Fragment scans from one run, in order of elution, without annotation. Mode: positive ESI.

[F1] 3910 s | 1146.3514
1127.9335 999
1069.3132 849
281.0533 577
267.0197 532
1128.8309 388
250.8678 338
355.0664 310
252.0197 294
868.4321 294
760.6107 271
1102.5880 245
1097.2672 244
1004.7328 240
973.7510 236
416.9565 231
445.2172 181
429.0156 175
268.8111 170
431.0181 152
357.0637 147
297.0869 146
424.2753 130
1009.1874 124
385.2759 123
567.2495 123
495.3410 115
731.9048 105
505.1908 101
282.0352 99
1073.3351 90
443.4952 89
1086.2411 88
865.8152 87
446.2258 81
534.5007 78
595.5605 48

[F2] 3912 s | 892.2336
429.0454 999
355.0434 519
340.9779 259
280.9930 100
503.0803 71
183.9791 66
266.9452 65
751.6874 53
832.6991 42
750.7426 36
575.4677 31

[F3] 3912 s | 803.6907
183.9445 999
662.6168 230
785.6387 152
184.9751 147
547.5833 38

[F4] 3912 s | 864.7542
184.0718 999
146.9806 164
681.6423 109
681.5545 90
659.5888 45

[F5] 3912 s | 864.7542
805.5919 999
681.7197 212
723.7135 199
806.5515 135
575.5500 115
591.5745 102
577.5969 93
183.9712 83
847.7323 78
220.9857 77
281.0651 73
564.4960 55
590.5276 54
549.4651 53
593.5325 51
207.0252 51
619.5835 49
829.7998 49
804.9003 47
563.4617 43
682.7001 38
295.0507 35
562.5542 35
846.6228 34
576.5330 33
282.0569 31
565.5175 30
609.4849 30

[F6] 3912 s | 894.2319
429.0780 999
431.0849 983
430.0557 613
355.0627 564
184.0162 373
357.0743 351
356.0549 326
340.9541 276
281.0963 202
343.0267 164
342.0579 115
637.5659 114
830.8521 88
505.1302 78
266.9822 75
611.5800 59
576.5361 58
614.5040 56
574.5939 54
875.7273 54
283.0428 52
504.1009 52
221.0793 47
282.0991 47
550.6008 44
575.6234 41
319.2449 40
579.1641 39
269.0172 39
184.9790 38
613.6279 38
876.7500 38
638.6575 34
325.0569 33
612.6824 33
752.8442 31

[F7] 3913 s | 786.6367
392.2202 999
395.2997 308
768.5773 219
183.9850 218
364.2198 196
769.5804 162
420.2796 153
423.3138 74
489.3484 53
645.5471 46
390.2476 37
367.2397 32
599.4741 32

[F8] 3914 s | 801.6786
184.0067 999
661.6138 246
784.7035 169
185.0153 123

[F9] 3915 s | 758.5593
184.0225 999
392.2509 199
503.0246 146
364.2653 133
281.0120 130
429.0944 91
740.6823 83
420.3455 73
617.6837 59
367.3788 53
390.2512 50
699.4749 48
395.4618 44
411.3284 42
741.6765 33

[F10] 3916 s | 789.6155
184.0002 999
184.9840 125
771.6763 113
770.6863 40
772.6687 32

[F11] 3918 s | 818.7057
184.0720 999
185.0756 249
186.0763 136
124.9991 38

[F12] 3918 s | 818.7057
184.0271 999
185.0235 320
800.7306 212
186.0640 174
677.6035 55
799.8842 31

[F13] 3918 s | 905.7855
764.6404 999
871.7084 652
905.7920 429
887.6733 283
623.5818 232
888.6371 138
829.6349 133
870.8530 128
846.5516 110
632.6184 105
736.7295 99
605.6564 95
649.6166 91
873.5583 90
869.5270 82
578.5443 75
183.9816 75
763.8591 74
842.7421 72
856.7323 66
606.5228 64
429.0590 64
625.7706 59
872.4260 59
845.5135 56
575.6214 56
577.5133 54
831.7751 51
823.4592 50
576.5150 48
631.6219 47
650.7167 46
807.9218 45
594.4735 43
565.3622 40
601.5702 40

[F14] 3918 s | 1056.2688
237.0773 999
184.0716 667
238.0782 284
223.0618 162
163.0592 50
149.0423 47
225.0371 39
124.9991 39
224.0659 32
507.3821 31
229.1667 31
853.5240 31

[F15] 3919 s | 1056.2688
236.9818 999
355.1281 225
238.0462 225
1038.2526 222
429.1489 172
311.0854 149
356.0444 134
281.0521 123
430.1320 96
371.0258 92
1039.2743 88
444.9629 78
372.1830 73
593.2209 58
816.2798 56
267.0505 55
342.0464 54
312.0930 53
385.1394 53
1025.1996 52
998.9834 47
503.1602 44
756.2454 44
446.1906 41
340.9344 40
489.0874 40
997.8478 36
459.9263 34
594.1644 33
474.2509 32
282.0385 31
475.8244 31

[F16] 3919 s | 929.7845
897.8499 999
911.8004 426
735.6067 343
912.7115 322
869.7987 253
870.7258 247
632.5210 205
894.7731 155
602.5957 120
601.6058 118
600.6133 117
630.5887 115
839.8154 106
673.6683 105
577.5377 101
551.5543 91
659.6021 76
647.5219 75
910.8510 74
788.6648 62
631.5091 60
629.4537 59
599.5930 53
656.6523 51
608.6021 47
578.7527 46
893.7388 43
573.4493 43
871.8768 43
633.6816 43
746.5894 42
880.8251 42
645.6633 39
556.1691 37
575.6237 36
773.7019 34

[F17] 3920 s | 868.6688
183.9480 999
727.5773 208
868.6616 180
613.5341 85
683.6981 71
597.3440 50
809.6871 41
725.5652 31

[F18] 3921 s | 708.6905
411.3141 999
603.5272 979
409.2809 858
407.2902 738
663.4397 606
435.3314 541
575.6040 536
691.6366 239
184.0010 160
650.6624 100
263.1449 100
577.5735 74
605.6350 69
523.5029 57
551.5651 52
185.0267 47
632.7549 44
408.2471 41
664.3496 40
690.7825 38
437.3851 34
410.0885 32

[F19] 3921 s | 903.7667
871.8210 999
844.6636 874
576.6044 840
886.8170 604
630.5936 585
575.6115 579
885.7406 561
647.6205 372
184.0274 352
762.6024 284
606.5878 249
843.7836 209
577.6042 189
868.7993 181
629.5757 174
845.5100 170
623.6232 167
633.6211 155
605.6321 154
885.0048 145
720.6163 136
625.5961 136
551.6058 128
582.6226 110
604.4803 102
860.8661 98
756.2416 98
632.6310 91
622.5579 90
581.5340 86
829.6445 83
589.5821 81
573.6303 79
645.4888 74
867.8456 72
600.4688 72

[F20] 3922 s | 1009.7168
991.9366 999
763.1409 330
950.8356 315
625.6180 292
977.9303 282
992.8350 259
951.7312 247
681.8660 227
408.1775 211
947.8326 190
905.7169 186
624.6552 173
843.8219 170
853.9423 166
690.4233 162
949.9526 153
699.7625 145
627.6884 143
698.5469 133
787.8248 123
427.3354 122
902.2936 121
817.8175 121
730.5702 121
966.0134 117
320.1335 113
573.5564 110
849.9722 108
420.2191 105
426.2404 102
688.0923 100
833.7284 99
978.5526 97
959.6083 93
526.3799 92
850.7671 90

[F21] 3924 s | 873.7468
688.7567 999
733.7013 648
184.0383 617
873.7472 513
814.6545 504
617.5840 484
831.7035 465
855.7711 465
856.7886 331
599.5310 314
815.6113 285
841.7921 233
591.6101 233
732.6932 185
210.1865 182
575.6709 171
687.9071 169
813.6409 141
838.7570 130
600.5735 125
185.1122 108
616.5115 98
577.6018 95
576.6164 77
551.6788 67
552.6034 65
619.6572 64
844.1859 64
211.2647 64
589.6592 62
574.5818 59
690.4500 59
723.5450 57
854.9996 53
635.5425 52
802.5607 52

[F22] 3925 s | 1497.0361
735.5914 999
898.4474 785
873.5682 709
763.6715 521
762.7373 521
777.8584 520
748.5250 397
734.6442 397
499.7578 365
749.6442 350
1135.7938 350
761.8820 334
946.8579 326
706.7633 303
880.4845 276
895.4698 271
600.6232 260
862.5653 246
879.4200 199
750.6943 183
1373.2446 165
574.5768 159
601.4216 143
1291.0773 137
1467.1598 131
791.8064 130
621.2469 114
914.7621 102
896.5958 102
889.5712 97
877.3773 90
902.1545 89
599.7471 84
887.4708 82
844.3875 77
789.7721 64

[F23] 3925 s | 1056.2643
236.9869 999
1037.1206 493
355.0113 289
281.0118 225
370.9904 201
310.9682 195
979.1542 186
428.9753 175
340.9164 170
503.1016 139
815.2352 117
1037.8773 114
385.0985 91
445.1909 90
415.0796 76
519.1542 75
297.0818 70
267.0614 66
996.5303 66
458.9381 66
607.2394 55
593.0226 53
741.1710 53
997.7334 48
1024.2301 48
495.3470 45
681.2665 45
563.0338 45
533.1161 42
637.2411 40
1038.9425 38
428.2613 37
430.0110 36
489.1465 35
757.2434 35
248.9625 34

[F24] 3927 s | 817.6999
184.0170 999
799.7280 213
185.0255 209
186.0325 86
676.7145 40

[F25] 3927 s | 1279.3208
355.0612 999
430.1450 704
371.0962 673
446.1455 626
341.1135 534
872.5946 375
429.0968 357
357.1299 311
341.9381 295
447.2046 273
372.0751 255
521.1351 233
355.8711 198
964.7906 191
416.0023 185
325.9565 165
445.1868 156
799.6652 154
832.5631 152
431.3387 150
359.9357 143
324.9414 134
1125.0535 125
1145.0627 124
579.1647 122
775.4377 121
1165.1381 117
505.2682 111
651.2223 108
1002.0457 107
519.2098 104
503.3200 97
576.6122 91
267.0623 65
373.2116 62
1221.9792 61

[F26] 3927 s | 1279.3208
445.1082 999
429.0241 930
503.0597 902
371.0181 866
1262.2173 805
355.0226 779
341.0397 730
267.0054 671
372.0232 576
445.9770 534
342.1701 520
519.2822 500
430.0788 455
520.2329 415
1079.8148 415
464.3149 402
966.8264 337
1261.0854 271
774.2905 269
281.0392 263
651.3921 228
1220.9159 212
637.1404 212
356.0743 210
1078.9141 189
415.1560 179
324.8876 161
297.7540 159
1233.5991 158
745.4784 153
285.0186 123
1217.1821 110
1176.1227 110
328.0737 108
326.1241 92
641.3823 90

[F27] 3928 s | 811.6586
183.9982 999
752.5414 355
466.4377 265
793.6525 231
465.3530 169
794.6969 159
751.5986 134
538.4554 101
670.6211 77
537.4012 47
566.5432 46
184.9854 45
499.4482 44
753.5696 39
768.5874 32
311.2721 31

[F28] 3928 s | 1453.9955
876.4645 999
850.5167 620
720.6182 537
734.7552 497
852.6124 445
853.5217 439
875.4570 293
733.5658 288
747.7064 262
1436.2344 245
950.8639 242
851.5581 217
577.5280 174
878.6178 171
602.4653 169
393.3990 158
550.5844 124
314.3742 106
319.3199 100
831.6475 96
1249.8927 92
587.2513 74
849.4878 73
1162.3876 60
917.6879 50
877.3615 40

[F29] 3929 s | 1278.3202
429.0560 999
355.1331 659
370.9595 488
341.0406 446
445.1614 342
281.1361 267
447.1170 222
1259.9736 190
325.0235 186
601.6038 177
503.1269 174
1049.0175 162
266.9882 153
1200.3616 124
519.0991 116
1261.0875 113
640.6693 90
458.3511 81
676.3909 63
1146.0411 56
975.6813 53

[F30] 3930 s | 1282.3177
1264.0240 999
355.0003 928
431.0830 737
372.0457 626
447.1891 621
373.1248 587
357.2020 566
429.1274 542
874.7985 438
343.8853 381
371.0204 364
343.0104 350
282.0828 333
450.2645 286
267.9935 285
325.8754 278
1075.0176 275
326.7097 243
490.9392 212
341.1070 205
432.2543 203
595.1112 166
342.1542 162
445.1833 159
535.6328 156
521.0378 145
325.1550 136
446.2668 123
322.2293 111
415.0081 97
429.9972 96
507.1853 69
269.9923 69
448.3926 39
295.9158 35

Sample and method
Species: Mus musculus
Study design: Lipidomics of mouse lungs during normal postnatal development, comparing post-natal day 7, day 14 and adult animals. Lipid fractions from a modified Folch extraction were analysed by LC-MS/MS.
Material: lung
Strain: C57BL/6J
Method: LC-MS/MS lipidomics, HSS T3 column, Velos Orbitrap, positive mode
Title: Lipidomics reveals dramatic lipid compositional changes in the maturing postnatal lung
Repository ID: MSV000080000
